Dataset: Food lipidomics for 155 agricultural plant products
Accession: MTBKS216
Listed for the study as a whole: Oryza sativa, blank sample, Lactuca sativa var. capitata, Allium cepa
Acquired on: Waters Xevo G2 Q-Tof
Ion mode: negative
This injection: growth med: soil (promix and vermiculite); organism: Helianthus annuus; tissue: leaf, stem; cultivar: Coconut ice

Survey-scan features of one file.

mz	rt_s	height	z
180.840	503	6.2e2	-
320.715	503	2.8e2	-
1021.832	503	1.7e2	-
110.035	503	1.6e2	-
101.933	503	1.5e2	-
197.806	504	4.2e2	-
107.026	504	1.8e2	-
670.456	504	4.4e2	-
142.882	504	2.9e2	-
694.444	504	4.3e2	-
669.457	504	6.0e2	-
124.049	504	2.0e2	-
144.880	505	4.7e2	-
124.056	505	1.8e2	-
696.459	505	4.8e2	-
1021.809	505	2.7e2	-
1022.835	505	2.7e2	-
1023.818	505	1.8e2	-
182.835	505	1.8e2	-
937.548	505	2.1e2	-
1000.830	505	1.8e2	-
136.052	505	1.5e2	-
694.456	506	5.7e2	-
697.480	506	4.9e2	-
322.708	506	2.1e2	-
195.810	506	2.4e2	-
123.057	506	2.2e2	-
951.508	506	1.6e2	-
134.035	506	2.2e2	-
120.053	507	2.4e2	-
670.466	507	1.7e2	-
148.052	507	2.1e2	-
129.019	507	1.8e2	-
669.449	508	6.8e2	-
144.881	508	3.8e2	-
937.535	508	2.7e2	-
146.964	508	2.2e2	-
767.417	508	3.0e2	-
734.455	508	2.6e2	-
938.528	508	2.4e2	-
187.939	508	2.2e2	-
696.470	509	5.4e2	-
756.451	509	2.3e2	-
162.840	509	1.6e2	-
101.933	509	2.9e2	-
124.057	509	1.6e2	-
793.407	509	1.5e2	-
148.049	510	1.8e2	-
159.977	510	2.8e2	-
197.807	510	4.6e2	-
146.967	510	1.6e2	-
197.811	511	2.6e2	-
107.024	511	1.5e2	-
939.525	511	1.8e2	-
758.453	511	1.7e2	-
180.837	512	4.8e2	-
673.474	512	4.9e2	-
696.477	512	4.0e2	-
691.437	512	3.8e2	-
127.052	512	1.7e2	-
124.049	512	1.5e2	-
106.043	512	1.8e2	-
150.070	512	1.7e2	-
320.717	513	2.7e2	-
187.944	513	2.2e2	-
219.843	513	1.6e2	-
672.473	513	6.4e2	-
157.931	513	1.5e2	-
124.055	513	2.4e2	-
699.494	513	2.1e2	-
322.717	514	4.0e2	-
694.450	514	5.7e2	-
201.951	514	1.9e2	-
134.037	514	1.8e2	-
130.042	515	1.5e2	-
142.884	515	2.7e2	-
756.433	515	2.5e2	-
698.486	515	2.3e2	-
793.436	516	3.0e2	-
696.474	516	5.3e2	-
101.933	516	2.3e2	-
138.026	516	1.8e2	-
159.980	516	2.2e2	-
697.482	516	5.4e2	-
123.056	516	2.2e2	-
157.936	516	2.1e2	-
951.494	516	1.5e2	-
692.435	517	1.6e2	-
180.842	517	6.9e2	-
112.998	517	1.9e2	-
187.941	517	2.6e2	-
699.486	517	2.2e2	-
127.049	517	2.1e2	-
756.439	517	1.9e2	-
771.393	518	4.3e2	-
124.051	518	2.0e2	-
780.450	518	2.6e2	-
669.457	519	5.6e2	-
696.461	519	5.0e2	-
197.803	519	3.0e2	-
698.497	519	2.1e2	-
320.719	519	2.6e2	-
691.434	519	3.6e2	-
673.468	519	4.4e2	-
187.945	519	3.2e2	-
136.051	520	2.6e2	-
150.071	520	1.9e2	-
182.837	520	1.5e2	-
485.282	521	4.7e2	-
134.037	521	2.7e2	-
791.414	521	1.8e2	-
769.428	521	2.1e2	-
142.883	522	3.2e2	-
758.460	522	2.4e2	-
694.445	522	3.9e2	-
868.631	522	3.7e2	-
322.715	522	3.4e2	-
618.629	522	1.9e2	-
937.519	522	5.3e2	-
617.609	522	2.8e2	-
793.432	523	1.9e2	-
1047.841	523	3.5e2	-
870.633	523	3.0e2	-
195.808	523	2.0e2	-
159.978	523	1.9e2	-
144.882	523	3.1e2	-
146.968	523	2.7e2	-
106.043	523	1.7e2	-
694.457	524	5.0e2	-
617.621	524	4.5e2	-
952.532	524	2.1e2	-
791.400	524	5.5e2	-
731.430	524	1.8e2	1
870.608	524	1.6e2	-
699.495	524	1.7e2	-
148.050	524	1.5e2	-
132.056	524	3.8e2	-
101.933	524	2.1e2	-
257.817	524	1.5e2	-
1047.820	525	2.6e2	-
951.512	525	2.4e2	-
137.031	525	2.0e2	-
139.007	525	1.5e2	-
159.972	525	1.8e2	-
696.464	525	6.2e2	-
937.537	526	3.3e2	-
739.455	526	2.0e2	-
144.877	526	2.0e2	-
120.057	526	1.9e2	-
673.479	526	3.4e2	-
113.002	526	3.2e2	-
734.443	526	2.4e2	-
187.940	526	1.7e2	-
136.055	526	1.6e2	-
691.450	527	3.6e2	-
123.049	527	1.9e2	-
757.457	527	1.8e2	-
199.806	527	1.7e2	-
106.038	527	2.8e2	-
734.463	527	1.7e2	-
107.024	527	1.5e2	-
144.881	527	2.7e2	-
617.619	528	1.5e2	-
672.476	528	5.0e2	-
123.056	529	3.3e2	-
698.477	529	2.6e2	-
324.710	529	2.0e2	-
134.039	529	1.6e2	-
197.807	530	3.6e2	-
758.467	530	2.0e2	-
938.527	530	2.0e2	-
793.448	530	1.9e2	-
732.436	530	2.4e2	-
137.009	530	1.8e2	-
694.445	530	6.5e2	-
1050.852	530	3.9e2	-
951.503	530	2.5e2	-
202.940	530	2.0e2	-
1049.860	531	2.9e2	-
756.457	531	2.2e2	-
123.056	531	2.0e2	-
729.425	531	1.5e2	-
769.421	531	1.7e2	-
939.534	531	1.7e2	-
182.839	531	1.5e2	-
729.399	532	2.8e2	-
320.713	532	2.9e2	-
691.444	532	2.6e2	-
937.547	532	2.4e2	-
197.808	532	2.2e2	-
674.480	532	2.1e2	-
757.453	533	1.5e2	-
1049.857	533	2.0e2	-
169.877	533	1.5e2	-
219.844	533	1.4e2	-
106.043	533	3.1e2	-
187.946	533	2.0e2	-
669.449	534	6.7e2	1
159.980	534	1.5e2	-
187.939	534	2.7e2	-
793.426	534	2.5e2	-
130.043	534	1.6e2	-
698.483	534	3.1e2	-
696.474	535	3.6e2	-
142.882	535	3.3e2	-
778.423	535	1.8e2	-
763.460	535	1.6e2	-
159.975	535	2.7e2	-
791.423	535	2.0e2	-
137.009	535	1.8e2	-
112.998	535	1.5e2	-
692.432	536	2.0e2	-
146.972	536	1.9e2	-
127.050	536	1.9e2	-
322.716	536	3.5e2	-
245.950	536	2.0e2	-
139.014	537	1.6e2	-
158.972	537	5.7e2	-
144.882	537	4.4e2	-
106.041	537	2.5e2	-
756.452	538	2.3e2	-
187.937	538	1.6e2	-
756.438	538	2.8e2	-
322.711	538	2.4e2	-
195.808	538	2.0e2	-
670.455	538	3.5e2	-
793.433	538	1.9e2	-
758.455	538	1.7e2	-
137.032	539	1.8e2	-
697.473	539	5.6e2	1
696.468	539	6.9e2	-
123.057	539	1.8e2	-
320.716	539	3.2e2	-
120.057	539	2.7e2	-
197.811	540	3.6e2	-
322.718	540	2.9e2	-
142.882	540	3.2e2	-
751.409	540	1.6e2	-
101.934	541	1.7e2	-
673.486	541	4.6e2	-
674.470	541	1.8e2	-
937.524	541	1.5e2	-
169.878	541	2.3e2	-
694.442	542	6.0e2	-
692.430	542	2.1e2	-
697.478	543	5.5e2	-
139.014	543	2.4e2	-
226.898	543	1.7e2	-
951.515	543	1.6e2	-
672.477	543	5.7e2	-
691.435	543	4.6e2	-
729.429	543	3.2e2	-
795.464	544	1.9e2	-
938.546	544	3.2e2	-
123.058	544	2.3e2	-
756.442	544	2.7e2	-
937.544	544	2.6e2	-
699.507	544	2.0e2	-
674.482	545	2.2e2	-
739.461	545	2.1e2	-
139.005	545	1.6e2	-
124.048	545	2.4e2	-
159.976	546	2.3e2	-
125.035	546	2.1e2	-
696.474	546	5.2e2	-
793.432	546	2.0e2	-
320.717	546	3.2e2	-
288.758	546	1.5e2	-
110.037	547	2.0e2	-
692.440	547	1.8e2	-
137.008	547	1.7e2	-
673.478	547	5.0e2	-
180.838	547	6.5e2	-
180.843	548	5.2e2	-
698.482	548	2.9e2	-
694.466	548	2.5e2	-
106.039	548	3.6e2	-
691.445	549	5.7e2	-
697.487	549	4.3e2	1
182.839	549	1.5e2	-
322.714	549	4.0e2	-
938.514	549	2.8e2	-
144.882	549	2.4e2	-
180.839	549	6.7e2	-
670.453	549	2.5e2	-
139.008	549	1.9e2	-
758.459	549	1.8e2	-
937.532	549	3.4e2	-
791.418	549	2.4e2	-
734.455	550	3.0e2	-
142.880	550	1.8e2	-
791.431	550	2.1e2	-
692.441	550	2.0e2	-
195.815	550	1.8e2	-
201.956	550	1.6e2	-
938.539	550	3.0e2	-
792.410	551	1.7e2	-
694.464	551	5.5e2	-
187.945	551	2.5e2	-
144.883	551	1.5e2	-
123.057	551	3.0e2	-
691.431	552	3.1e2	-
699.489	552	2.3e2	-
734.465	552	1.8e2	-
124.052	552	2.8e2	-
136.052	552	2.1e2	-
137.007	552	1.4e2	-
769.443	552	2.2e2	-
793.445	552	1.5e2	-
975.827	553	3.5e2	-
322.724	553	2.0e2	-
197.813	553	2.2e2	-
951.522	553	1.8e2	-
127.054	553	1.5e2	-
160.892	554	1.5e2	-
137.011	554	2.7e2	-
758.459	554	1.6e2	-
107.026	554	1.8e2	-
201.948	554	1.6e2	-
197.807	554	2.2e2	-
974.811	555	6.4e2	-
673.479	555	3.6e2	-
324.714	555	1.5e2	-
485.286	555	1.5e2	-
101.933	555	5.2e2	-
322.717	555	3.0e2	-
756.446	555	2.8e2	-
119.026	555	1.8e2	-
694.450	555	4.5e2	-
763.468	555	2.1e2	-
870.628	555	1.8e2	-
669.460	556	5.2e2	1
975.816	556	4.9e2	-
791.409	556	2.8e2	-
150.066	556	2.0e2	-
699.497	556	3.7e2	-
951.510	556	2.4e2	-
195.808	556	1.9e2	-
148.052	556	1.7e2	-
694.460	557	4.2e2	-
322.719	557	2.4e2	-
696.477	558	5.7e2	-
144.881	558	3.8e2	-
754.423	558	1.7e2	-
127.052	558	1.5e2	-
673.486	558	3.2e2	-
975.831	558	3.1e2	-
699.500	558	2.5e2	-
122.033	559	2.2e2	-
130.039	559	1.7e2	-
793.417	559	2.4e2	-
937.538	559	2.0e2	-
136.053	559	2.3e2	-
134.034	560	1.4e2	-
734.468	560	2.4e2	-
197.808	560	2.3e2	-
938.536	560	3.7e2	-
673.472	560	2.4e2	-
139.052	560	1.5e2	-
101.932	560	1.5e2	-
123.057	561	2.5e2	-
791.412	562	3.3e2	-
134.036	562	2.6e2	-
674.487	562	2.2e2	-
492.117	562	1.5e2	-
670.461	563	4.4e2	-
148.052	563	3.4e2	-
106.041	563	3.7e2	-
780.443	564	2.0e2	-
197.806	564	2.0e2	-
320.719	564	2.4e2	-
729.426	564	2.7e2	-
136.050	564	2.6e2	-
134.033	564	2.3e2	-
669.445	564	4.9e2	-
698.489	564	3.3e2	-
146.880	564	1.5e2	-
673.475	565	4.2e2	-
937.542	565	3.1e2	1
812.381	565	1.4e2	-
322.713	565	2.7e2	-
793.448	566	2.0e2	-
107.024	566	1.7e2	-
691.428	566	4.1e2	-
757.466	566	1.5e2	-
952.516	567	1.6e2	-
697.473	567	4.4e2	-
696.466	567	5.5e2	-
322.709	567	1.5e2	-
142.881	567	4.4e2	-
197.808	567	3.8e2	-
737.440	567	1.9e2	-
739.457	568	2.8e2	-
137.009	568	2.0e2	-
171.067	568	2.0e2	-
734.474	568	1.7e2	-
322.713	568	2.4e2	-
756.482	568	1.7e2	-
758.465	569	2.4e2	-
791.425	569	1.8e2	-
